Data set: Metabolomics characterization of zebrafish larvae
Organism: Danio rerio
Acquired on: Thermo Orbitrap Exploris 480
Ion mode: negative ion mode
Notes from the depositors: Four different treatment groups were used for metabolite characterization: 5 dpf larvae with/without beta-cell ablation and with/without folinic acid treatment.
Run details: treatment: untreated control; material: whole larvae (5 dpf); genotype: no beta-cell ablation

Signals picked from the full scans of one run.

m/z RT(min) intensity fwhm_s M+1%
112.040 7.18 1.5e5 3 -
257.078 7.18 1.4e5 3 -
146.082 7.18 1.2e5 6 -
151.043 7.19 5.7e5 5 -
88.040 7.19 5.2e5 4 -
231.062 7.19 4.3e5 4 -
126.965 7.19 3.9e5 43 -
141.017 7.19 3.2e5 11 -
222.062 7.19 2.4e5 7 -
349.089 7.19 1.9e5 3 -
321.037 7.19 1.9e5 3 -
273.966 7.19 1.8e5 4 -
302.099 7.19 1.5e5 3 -
376.120 7.19 1.5e5 8 -
151.040 7.19 7.3e4 9 -
285.059 7.19 5.7e4 4 -
115.004 7.20 3.1e5 9 -
317.085 7.20 3.1e5 5 -
121.082 7.20 3.0e5 6 -
473.225 7.20 2.8e5 4 -
124.002 7.20 2.5e5 64 -
120.032 7.20 2.2e5 7 -
264.036 7.20 2.1e5 3 -
286.060 7.20 1.8e5 6 -
350.094 7.20 1.8e5 3 -
138.971 7.20 1.7e5 3 -
154.018 7.20 1.7e5 4 -
260.969 7.20 1.5e5 7 -
218.073 7.20 1.1e5 4 -
212.060 7.20 1.0e5 3 -
217.035 7.20 8.8e4 13 -
171.103 7.20 8.6e4 22 -
133.033 7.20 6.8e4 4 -
137.027 7.21 5.3e5 2 -
345.079 7.21 3.8e5 5 -
362.115 7.21 3.6e5 3 -
227.091 7.21 3.4e5 3 -
456.210 7.21 2.9e5 4 -
392.673 7.21 2.9e5 4 38
359.156 7.21 2.5e5 4 -
379.111 7.21 2.0e5 3 -
219.015 7.21 1.8e5 9 -
873.059 7.21 1.8e5 4 109
240.037 7.21 1.5e5 3 -
299.103 7.21 1.5e5 3 -
243.062 7.21 1.4e5 3 -
372.116 7.21 1.3e5 4 -
555.135 7.21 1.1e5 5 -
203.020 7.21 1.0e5 6 -
553.263 7.21 9.7e4 5 -
786.352 7.21 9.5e4 3 -
111.020 7.21 7.4e4 9 -
191.056 7.21 6.8e4 3 -
521.149 7.21 6.5e4 3 -
89.036 7.22 5.1e5 5 -
147.030 7.22 5.0e5 13 -
448.590 7.22 3.5e5 4 -
129.019 7.22 3.4e5 7 -
351.102 7.22 2.4e5 3 -
110.985 7.22 2.3e5 14 -
399.046 7.22 2.1e5 3 -
399.681 7.22 1.9e5 3 -
370.137 7.22 1.6e5 3 -
176.020 7.22 1.3e5 3 -
404.081 7.22 1.2e5 3 -
119.017 7.22 1.2e5 6 -
249.059 7.22 9.7e4 4 -
433.593 7.22 9.7e4 3 -
115.015 7.22 9.4e4 4 -
342.167 7.22 8.9e4 3 -
158.021 7.22 8.8e4 3 -
303.083 7.24 5.9e5 3 -
349.571 7.24 5.5e5 4 -
701.153 7.24 4.4e5 4 -
283.022 7.24 3.5e5 3 -
255.014 7.24 3.4e5 3 -
309.110 7.24 2.8e5 4 -
316.035 7.24 2.5e5 4 -
345.051 7.24 2.2e5 3 -
388.173 7.24 2.0e5 3 -
858.722 7.24 1.8e5 5 199
677.330 7.24 1.8e5 4 -
278.052 7.24 1.6e5 6 -
700.151 7.24 1.6e5 3 -
356.183 7.24 1.5e5 4 -
459.209 7.24 1.3e5 4 -
554.246 7.24 1.2e5 3 -
544.262 7.24 9.9e4 3 -
376.190 7.24 7.9e4 3 -
116.929 7.24 7.2e4 4 -
182.085 7.24 5.5e4 5 -
308.099 7.25 5.3e5 3 -
223.046 7.25 4.8e5 5 -
485.705 7.25 3.6e5 4 53
457.194 7.25 2.9e5 4 39
136.024 7.25 2.8e5 6 -
165.040 7.25 2.7e5 6 -
382.039 7.25 2.7e5 4 -
360.071 7.25 2.7e5 5 -
475.130 7.25 2.4e5 3 -
492.712 7.25 2.3e5 4 68
476.091 7.25 2.1e5 2 -
272.161 7.25 1.8e5 3 -
120.070 7.25 1.8e5 4 -
549.230 7.25 1.7e5 4 -
448.088 7.25 1.6e5 5 -
349.070 7.25 1.6e5 3 -
301.119 7.25 1.5e5 3 -
298.024 7.25 1.4e5 10 -
297.015 7.25 1.4e5 3 -
287.020 7.25 1.3e5 3 -
176.949 7.25 1.1e5 5 -
419.702 7.25 1.1e5 5 -
316.151 7.25 1.1e5 5 -
624.116 7.25 1.1e5 3 -
374.157 7.25 1.0e5 5 -
548.227 7.25 9.3e4 4 -
173.093 7.25 8.5e4 5 -
245.088 7.25 7.8e4 5 -
676.327 7.25 7.7e4 3 -
251.054 7.25 7.0e4 5 -
373.100 7.25 6.5e4 3 -
214.055 7.25 5.8e4 3 -
364.028 7.26 5.9e5 4 -
394.039 7.26 5.3e5 3 -
393.129 7.26 4.5e5 4 -
625.119 7.26 3.9e5 3 -
376.064 7.26 3.6e5 5 -
519.064 7.26 3.5e5 3 -
121.030 7.26 3.5e5 26 -
218.034 7.26 3.0e5 6 -
182.013 7.26 3.0e5 4 -
331.947 7.26 2.4e5 3 -
412.078 7.26 2.2e5 6 -
380.023 7.26 2.0e5 5 -
360.178 7.26 1.7e5 4 -
567.141 7.26 1.6e5 3 -
312.558 7.26 1.6e5 4 -
216.979 7.26 1.5e5 3 -
391.122 7.26 1.4e5 4 -
311.988 7.26 1.2e5 4 -
843.714 7.26 1.1e5 3 -
481.106 7.26 1.1e5 3 -
392.053 7.26 1.1e5 3 -
308.038 7.26 1.0e5 3 -
461.128 7.26 1.0e5 3 -
262.057 7.26 1.0e5 3 -
325.055 7.26 9.9e4 5 -
159.030 7.26 8.8e4 7 -
250.964 7.26 8.7e4 3 -
411.577 7.26 8.5e4 3 -
396.128 7.26 7.7e4 3 -
333.943 7.26 7.2e4 3 -
515.135 7.26 7.0e4 6 -
858.052 7.26 7.0e4 4 -
363.019 7.27 4.1e5 3 -
347.013 7.27 3.5e5 4 -
344.015 7.27 3.4e5 4 -
271.926 7.27 3.2e5 5 -
174.005 7.27 3.1e5 5 -
310.036 7.27 3.1e5 4 -
347.025 7.27 3.0e5 3 -
168.991 7.27 2.4e5 4 -
98.972 7.27 2.4e5 5 -
342.000 7.27 2.3e5 3 -
233.963 7.27 2.2e5 3 -
404.976 7.27 2.0e5 3 -
254.004 7.27 1.3e5 3 -
178.945 7.27 1.1e5 3 -
515.638 7.27 1.1e5 3 -
235.959 7.27 1.0e5 3 -
530.247 7.27 9.9e4 3 -
368.059 7.27 9.2e4 3 -
507.061 7.28 5.4e5 3 -
491.106 7.28 5.1e5 3 -
413.043 7.28 4.7e5 6 -
259.076 7.28 3.8e5 3 -
249.978 7.28 3.5e5 4 -
412.112 7.28 2.8e5 5 -
285.945 7.28 2.7e5 3 -
327.984 7.28 2.5e5 3 -
451.220 7.28 2.4e5 3 -
156.997 7.28 1.8e5 7 -
295.094 7.28 1.7e5 3 -
844.384 7.28 1.7e5 5 94
360.141 7.28 1.5e5 4 -
412.040 7.28 1.2e5 5 -
243.099 7.28 9.4e4 3 -
116.983 7.28 8.4e4 3 -
333.049 7.29 5.9e5 5 -
479.085 7.29 4.9e5 3 -
102.056 7.29 4.3e5 2 -
377.166 7.29 4.1e5 4 -
140.987 7.29 3.5e5 7 -
325.068 7.29 2.9e5 3 -
373.173 7.29 1.9e5 4 -
357.994 7.29 1.3e5 3 -
336.057 7.29 1.1e5 7 -
535.038 7.29 1.1e5 3 -
174.954 7.29 7.2e4 5 -
154.975 7.30 4.0e5 7 -
323.029 7.30 3.6e5 4 -
481.014 7.30 3.0e5 3 -
297.086 7.30 3.0e5 5 -
440.080 7.30 2.5e5 3 -
352.064 7.30 2.2e5 4 -
358.084 7.30 1.9e5 5 -
176.942 7.30 1.9e5 3 -
268.983 7.30 1.8e5 3 -
268.974 7.30 1.7e5 5 -
301.144 7.30 1.7e5 3 -
490.096 7.30 1.7e5 3 -
296.008 7.30 1.6e5 3 -
244.130 7.30 1.3e5 7 -
444.033 7.30 8.9e4 3 -
687.284 7.30 8.7e4 3 -
416.075 7.31 6.2e5 4 -
285.114 7.31 6.2e5 4 -
432.030 7.31 5.4e5 4 -
367.954 7.31 4.2e5 3 -
517.112 7.31 4.0e5 3 -
324.094 7.31 3.2e5 4 -
347.039 7.31 3.1e5 5 -
336.131 7.31 3.0e5 5 -
316.091 7.31 3.0e5 3 -
628.114 7.31 2.3e5 4 -
320.093 7.31 2.1e5 5 -
267.962 7.31 2.1e5 3 -
74.024 7.31 2.0e5 2 -
209.030 7.31 1.9e5 9 -
233.025 7.31 1.5e5 4 -
726.090 7.31 1.5e5 3 -
211.039 7.31 1.5e5 3 -
168.982 7.31 1.4e5 4 -
284.111 7.31 1.2e5 6 -
430.194 7.31 1.1e5 3 -
425.046 7.31 1.1e5 5 -
509.065 7.33 5.5e5 7 -
151.062 7.33 5.4e5 5 -
193.035 7.33 5.3e5 5 -
285.973 7.33 5.1e5 10 -
491.055 7.33 3.4e5 3 -
267.953 7.33 3.3e5 6 -
285.069 7.33 3.1e5 4 -
332.006 7.33 3.1e5 6 -
326.989 7.33 3.1e5 4 -
529.134 7.33 2.6e5 4 -
272.089 7.33 2.2e5 4 -
301.091 7.33 1.6e5 3 -
415.071 7.33 1.4e5 3 -
252.041 7.33 1.3e5 3 -
515.055 7.33 1.3e5 3 -
249.033 7.34 6.0e5 5 -
357.082 7.34 3.7e5 3 -
147.043 7.34 3.4e5 5 -
284.041 7.34 2.7e5 6 -
221.053 7.34 1.8e5 4 -
673.268 7.34 1.7e5 6 -
198.918 7.34 1.4e5 5 -
632.100 7.35 6.4e5 3 -
211.026 7.35 5.8e5 7 -
730.077 7.35 5.2e5 5 -
154.064 7.35 5.0e5 5 -
714.995 7.35 4.3e5 4 -
581.089 7.35 3.9e5 6 -
828.053 7.35 2.9e5 3 -
363.096 7.35 2.7e5 3 -
186.992 7.35 2.5e5 10 -
309.073 7.35 2.1e5 7 -
382.140 7.35 2.1e5 7 -
282.050 7.36 6.4e5 6 -
120.981 7.36 5.5e5 7 -
178.940 7.36 5.2e5 9 -
118.041 7.36 5.0e5 7 -
113.024 7.36 4.5e5 7 -
523.999 7.36 3.8e5 7 -
130.062 7.36 3.6e5 5 -
71.014 7.36 3.5e5 5 -
133.046 7.36 3.2e5 5 -
105.038 7.36 3.1e5 9 -
396.112 7.36 2.4e5 3 -
285.058 7.36 2.4e5 5 -
184.073 7.36 2.4e5 9 -
724.206 7.36 2.3e5 4 -
277.043 7.36 2.3e5 5 -
227.079 7.36 2.0e5 5 -
231.082 7.37 6.4e5 8 -
167.066 7.37 5.8e5 5 -
123.048 7.37 3.2e5 5 -
142.975 7.37 2.4e5 11 -
143.035 7.37 2.0e5 9 -
161.046 7.38 4.6e5 5 -
149.055 7.38 4.2e5 6 -
225.062 7.38 4.2e5 7 -
95.025 7.38 1.7e5 7 -
604.274 7.39 6.4e5 3 -
119.035 7.39 5.9e5 8 -
176.926 7.39 5.5e5 4 -
709.124 7.39 5.4e5 4 -
397.102 7.39 5.3e5 3 -
239.077 7.39 5.1e5 6 -
382.101 7.39 5.0e5 4 -
245.097 7.39 5.0e5 7 -
475.143 7.39 5.0e5 4 -
610.144 7.39 4.6e5 4 -
429.163 7.39 4.5e5 5 -
74.024 7.39 4.4e5 5 -
257.142 7.39 4.2e5 5 -
511.164 7.39 4.2e5 3 -
97.959 7.39 4.0e5 5 -
286.129 7.39 4.0e5 3 -
238.128 7.39 3.9e5 5 -
216.051 7.39 3.9e5 5 -
289.985 7.39 3.8e5 5 -
196.062 7.39 3.4e5 6 -
254.949 7.39 2.9e5 8 -
112.052 7.39 2.7e5 16 -
822.185 7.39 2.6e5 3 -
440.038 7.39 2.1e5 9 -
75.533 7.39 2.1e5 6 -
226.179 7.39 1.4e5 6 -
669.205 7.40 6.3e5 3 124
98.964 7.40 4.3e5 5 -
324.117 7.40 4.2e5 4 -
807.101 7.40 4.2e5 5 -
618.712 7.40 3.9e5 4 -
196.923 7.40 3.5e5 5 -
236.023 7.40 3.2e5 5 -
668.705 7.40 2.1e5 3 -
485.114 7.41 6.4e5 3 -
120.032 7.41 4.1e5 5 -
570.201 7.41 3.0e5 3 -
572.113 7.41 3.0e5 3 -
258.039 7.41 2.8e5 3 -
338.066 7.41 2.0e5 3 -
242.123 7.41 2.0e5 3 -
147.030 7.41 1.9e5 17 -
579.027 7.43 5.8e5 4 -
283.069 7.43 5.1e5 5 -
432.043 7.43 4.6e5 3 -
186.965 7.43 4.0e5 5 -
236.903 7.43 3.9e5 9 -
247.094 7.43 3.3e5 4 -
294.041 7.43 3.0e5 3 -
334.880 7.43 2.9e5 8 -
413.015 7.43 2.8e5 4 -
97.974 7.43 2.7e5 4 -
274.104 7.43 2.4e5 4 -
289.010 7.43 2.3e5 4 -
232.902 7.43 2.1e5 11 -
362.050 7.43 1.9e5 3 -
275.017 7.43 1.9e5 3 -
562.164 7.43 1.3e5 3 -
267.962 7.43 1.2e5 4 -
137.041 7.44 6.2e5 4 -
412.869 7.44 4.9e5 3 -
361.452 7.44 4.9e5 3 -
390.900 7.44 4.6e5 5 -
294.928 7.44 3.5e5 3 -
377.070 7.44 3.2e5 3 -
287.129 7.44 2.9e5 4 -
96.977 7.44 2.9e5 6 -
314.906 7.44 2.4e5 5 -
413.043 7.44 2.4e5 5 -
348.105 7.44 2.2e5 3 -
375.116 7.44 1.6e5 3 -
368.584 7.44 1.5e5 3 -
167.021 7.44 1.5e5 4 -
144.049 7.44 1.1e5 5 -
266.055 7.45 5.8e5 4 -
414.034 7.45 4.2e5 5 -
233.078 7.45 3.9e5 4 -
787.125 7.45 3.9e5 4 -
184.002 7.45 3.8e5 5 -
216.928 7.45 3.7e5 12 -
318.143 7.45 3.7e5 4 -
301.475 7.45 3.7e5 4 -
293.486 7.45 3.3e5 6 -
209.030 7.45 3.2e5 9 -
246.073 7.45 3.2e5 3 -
387.010 7.45 3.1e5 3 -
344.006 7.45 2.9e5 3 -
338.989 7.45 2.7e5 9 -
319.973 7.45 2.5e5 3 -
505.012 7.45 2.5e5 3 -
165.040 7.45 2.3e5 10 -
319.044 7.45 2.1e5 3 -
492.007 7.45 2.1e5 3 -
254.123 7.45 2.0e5 3 -
314.893 7.45 2.0e5 3 -
276.937 7.45 1.9e5 3 -
480.091 7.45 1.9e5 3 -
604.070 7.45 1.9e5 3 -
514.081 7.45 1.8e5 3 -
321.087 7.45 1.5e5 3 -
382.114 7.45 1.4e5 5 -
236.948 7.45 1.4e5 3 -
296.056 7.45 1.3e5 3 -
227.104 7.46 6.3e5 5 -
560.089 7.46 6.0e5 5 -
